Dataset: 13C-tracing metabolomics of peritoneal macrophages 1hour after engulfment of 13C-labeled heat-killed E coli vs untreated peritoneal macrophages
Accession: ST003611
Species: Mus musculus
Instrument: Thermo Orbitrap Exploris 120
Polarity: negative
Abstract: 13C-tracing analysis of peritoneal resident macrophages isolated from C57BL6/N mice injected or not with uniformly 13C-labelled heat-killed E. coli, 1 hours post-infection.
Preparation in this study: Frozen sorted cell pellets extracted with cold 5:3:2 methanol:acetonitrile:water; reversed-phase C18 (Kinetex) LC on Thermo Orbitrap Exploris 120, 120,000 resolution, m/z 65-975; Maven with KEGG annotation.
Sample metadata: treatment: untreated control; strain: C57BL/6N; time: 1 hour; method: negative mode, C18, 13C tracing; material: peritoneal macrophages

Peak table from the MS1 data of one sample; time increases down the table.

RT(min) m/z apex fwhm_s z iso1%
0.63 259.082 7.8e5 1 - -
0.63 201.077 7.4e5 1 - -
0.63 385.150 7.4e5 1 - -
0.63 341.124 7.2e5 1 - -
0.63 373.187 7.2e5 1 - -
0.63 241.072 7.1e5 1 - -
0.63 129.056 7.0e5 1 - -
0.63 85.029 7.0e5 1 - -
0.63 389.182 6.9e5 1 - -
0.63 173.009 6.8e5 2 - -
0.63 173.118 6.7e5 1 - -
0.63 245.139 6.7e5 1 - -
0.63 231.124 6.7e5 1 - -
0.63 341.161 6.6e5 1 - -
0.63 347.135 6.5e5 1 - -
0.63 271.155 6.5e5 1 - -
0.63 369.155 6.5e5 1 - -
0.63 145.087 6.3e5 1 - -
0.63 169.087 6.2e5 1 - -
0.63 343.176 6.2e5 1 - -
0.63 121.030 6.2e5 1 - -
0.63 371.135 5.9e5 2 - -
0.63 271.082 5.9e5 2 - -
0.63 143.071 5.9e5 1 - -
0.63 134.047 5.8e5 1 - -
0.63 197.082 5.6e5 1 - -
0.63 415.161 5.6e5 1 - -
0.63 289.093 5.5e5 2 - -
0.63 315.181 5.1e5 1 - -
0.63 313.166 5.1e5 1 - -
0.63 399.166 5.1e5 1 - -
0.63 261.098 5.0e5 1 - -
0.63 173.082 5.0e5 1 - -
0.63 157.051 5.0e5 1 - -
0.63 415.197 4.8e5 1 - -
0.63 301.093 4.8e5 2 - -
0.63 239.078 4.7e5 2 - -
0.63 228.993 4.7e5 1 - -
0.63 153.092 4.6e5 2 - -
0.63 167.071 4.6e5 1 - -
0.63 387.202 4.6e5 1 - -
0.63 357.192 4.6e5 1 - -
0.63 159.066 4.5e5 1 - -
0.63 385.187 4.4e5 1 - -
0.63 129.019 4.4e5 1 - -
0.63 101.024 4.3e5 4 - -
0.63 253.108 4.3e5 1 - -
0.63 183.066 4.2e5 1 - -
0.63 443.192 4.1e5 1 - -
0.63 145.051 3.9e5 1 - -
0.63 311.150 3.8e5 1 - -
0.63 275.150 3.7e5 1 - -
0.63 355.176 3.6e5 1 - -
0.63 189.077 3.5e5 1 - -
0.63 199.061 3.5e5 1 - -
0.63 101.061 3.5e5 1 - -
0.63 127.040 3.4e5 1 - -
0.63 233.103 3.4e5 1 - -
0.63 427.198 3.3e5 1 - -
0.63 383.171 3.2e5 1 - -
0.63 285.171 3.2e5 1 - -
0.63 219.087 3.1e5 1 - -
0.63 369.119 3.1e5 2 - -
0.63 353.161 3.1e5 1 - -
0.63 245.067 3.0e5 2 - -
0.63 283.155 3.0e5 1 - -
0.63 429.213 2.9e5 1 - -
0.63 164.072 2.9e5 1 - -
0.63 277.129 2.8e5 1 - -
0.63 137.036 2.7e5 1 - -
0.63 247.082 2.7e5 1 - -
0.63 112.988 2.7e5 1 - -
0.63 217.072 2.6e5 1 - -
0.63 155.071 2.5e5 1 - -
0.63 113.061 2.4e5 1 - -
0.63 115.040 2.4e5 2 - -
0.63 127.076 2.4e5 2 - -
0.63 99.045 2.4e5 2 - -
0.63 291.145 2.3e5 1 - -
0.63 205.035 2.2e5 1 - -
0.63 405.213 2.1e5 1 - -
0.63 97.066 2.1e5 1 - -
0.63 155.108 2.1e5 1 - -
0.63 397.187 2.0e5 1 - -
0.63 131.071 2.0e5 1 - -
0.63 93.021 1.9e5 28 - -
0.63 73.029 1.8e5 2 - -
0.63 233.030 1.6e5 1 - -
0.63 165.019 1.5e5 1 - -
0.63 211.061 1.5e5 2 - -
0.63 341.197 1.1e5 3 - -
0.63 111.045 1.0e5 1 - -
0.64 241.012 4.8e5 1 - -
0.64 157.123 2.1e5 71 - -
0.64 221.121 1.6e5 3 - -
0.64 112.052 1.1e5 2 - -
0.64 145.014 9.1e4 2 - -
0.64 143.108 8.8e4 5 - -
0.64 208.986 2.6e5 2 - -
0.65 164.000 2.3e5 2 - -
0.65 206.010 2.0e5 2 - -
0.65 269.964 1.8e5 1 - -
0.65 290.945 1.3e5 1 - -
0.65 118.952 1.2e5 3 - -
0.65 246.003 1.0e5 1 - -
0.65 160.936 5.5e5 2 - -
0.65 178.973 4.6e5 4 - -
0.65 282.958 3.9e5 5 - -
0.65 185.118 2.9e5 4 - -
0.65 200.955 2.7e5 3 - -
0.65 304.940 2.5e5 2 - -
0.65 311.975 2.4e5 1 - -
0.65 161.100 1.9e5 3 - -
0.65 351.967 1.7e5 1 - -
0.65 494.887 7.2e4 1 - -
0.65 188.939 7.5e5 6 - -
0.65 260.976 2.8e5 3 - -
0.65 221.082 1.3e5 2 - -
0.65 306.919 1.1e5 1 - -
0.65 417.939 1.1e5 1 - -
0.65 346.911 7.8e4 2 - -
0.65 146.035 7.2e4 1 - -
0.66 190.955 6.9e5 5 - -
0.66 116.972 5.4e5 3 - -
0.66 440.860 4.8e5 4 - -
0.66 506.832 4.7e5 4 - -
0.66 694.800 3.8e5 4 - -
0.66 176.976 3.7e5 4 - -
0.66 758.753 2.4e5 4 - -
0.66 284.956 1.6e5 3 - -
0.66 374.889 1.4e5 3 - -
0.66 882.767 1.4e5 3 - -
0.66 386.943 1.4e5 3 - -
0.66 840.756 1.4e5 4 - -
0.66 216.968 1.2e5 4 - -
0.66 408.933 9.1e4 2 - -
0.66 452.876 7.1e4 1 - -
0.66 540.913 6.7e5 5 - -
0.66 588.835 6.5e5 4 - -
0.66 628.828 4.5e5 3 - -
0.66 670.838 4.0e5 4 - -
0.66 350.927 3.6e5 4 - -
0.66 776.803 2.0e5 4 - -
0.66 153.015 1.9e5 4 - -
0.66 118.970 1.7e5 3 - -
0.66 408.883 1.7e5 4 - -
0.66 470.890 1.5e5 3 - -
0.66 514.934 1.5e5 2 - -
0.66 218.986 1.3e5 4 - -
0.66 424.943 1.2e5 3 - -
0.66 468.855 1.0e5 3 - -
0.66 480.853 9.2e4 3 - -
0.66 502.867 9.0e4 3 - -
0.67 272.958 8.1e5 5 - -
0.67 326.966 6.8e5 3 - -
0.67 314.969 6.8e5 4 - -
0.67 604.867 5.6e5 3 - -
0.67 209.004 3.4e5 4 - -
0.67 420.933 3.3e5 4 - -
0.67 824.725 3.0e5 4 - -
0.67 460.926 2.8e5 4 - -
0.67 622.916 2.6e5 4 - -
0.67 115.076 2.1e5 18 - -
0.67 518.967 2.0e5 3 - -
0.67 221.002 2.0e5 3 - -
0.67 444.895 1.9e5 5 - -
0.67 490.972 1.8e5 2 - -
0.67 312.951 1.6e5 3 - -
0.67 752.841 1.5e5 3 - -
0.67 550.858 1.5e5 3 - -
0.67 728.880 1.5e5 3 - -
0.67 437.904 1.4e5 3 - -
0.67 288.989 1.4e5 2 - -
0.67 638.947 1.4e5 2 - -
0.67 531.888 1.3e5 4 - -
0.67 614.986 1.2e5 2 - -
0.67 388.887 1.0e5 4 - -
0.67 566.890 9.9e4 3 - -
0.67 445.891 7.7e4 2 - -
0.67 446.964 7.5e4 2 - -
0.67 522.864 6.8e5 4 - -
0.67 532.983 6.6e5 2 1 12
0.67 303.005 6.4e5 3 - -
0.67 294.904 6.0e5 6 - -
0.67 354.961 5.5e5 4 - -
0.67 556.944 5.4e5 3 - -
0.67 100.934 4.8e5 4 - -
0.67 291.007 4.5e5 3 - -
0.67 248.997 4.2e5 3 - -
0.67 580.906 4.0e5 4 - -
0.67 408.969 4.0e5 3 - -
0.67 130.944 3.8e5 3 - -
0.67 646.877 3.6e5 4 - -
0.67 734.792 3.6e5 3 - -
0.67 144.975 3.3e5 5 - -
0.67 436.964 3.3e5 3 - -
0.67 652.789 3.0e5 4 1 38
0.67 432.931 2.9e5 3 - -
0.67 296.919 2.7e5 5 - -
0.67 385.008 2.6e5 2 - -
